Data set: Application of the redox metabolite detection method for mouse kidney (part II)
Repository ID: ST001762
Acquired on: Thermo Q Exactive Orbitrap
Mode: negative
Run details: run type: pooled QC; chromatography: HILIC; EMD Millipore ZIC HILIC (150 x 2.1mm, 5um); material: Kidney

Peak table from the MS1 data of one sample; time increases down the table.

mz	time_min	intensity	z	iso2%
398.956	4.87	2.9e5	-	-
321.985	4.87	2.8e5	-	-
261.972	4.87	2.8e5	-	-
218.103	4.87	2.7e5	-	-
185.009	4.87	2.6e5	-	-
481.972	4.87	2.5e5	-	-
276.987	4.87	2.4e5	-	-
138.002	4.87	2.1e5	-	-
277.943	4.87	2.0e5	-	-
144.111	4.87	1.6e5	-	-
531.943	4.87	1.6e5	-	-
259.970	4.87	1.4e5	-	-
427.940	4.87	1.4e5	-	-
343.968	4.87	1.4e5	-	-
288.917	4.87	1.3e5	-	-
222.982	4.87	1.3e5	-	-
165.997	4.87	1.3e5	-	-
372.957	4.87	1.2e5	-	-
432.921	4.87	1.2e5	-	-
118.041	4.87	9.4e4	-	-
169.098	4.87	8.9e4	-	-
295.885	4.87	8.5e4	-	-
188.093	4.87	7.3e4	-	-
299.020	4.87	6.8e4	-	-
586.992	4.87	6.5e4	-	-
483.897	4.87	5.5e4	-	-
472.942	4.87	5.1e4	-	-
360.888	4.87	4.9e4	-	-
305.037	4.90	2.6e5	1	-
137.941	4.90	1.8e5	-	-
425.014	4.90	8.4e4	-	-
183.103	4.90	7.9e4	-	-
161.009	4.90	6.7e4	-	-
250.152	4.90	6.5e4	-	-
112.017	4.90	6.4e4	-	-
509.218	4.90	6.1e4	-	-
147.045	4.90	5.8e4	-	-
213.186	4.92	1.1e5	-	-
104.043	4.92	8.8e4	-	-
127.076	4.92	7.5e4	-	-
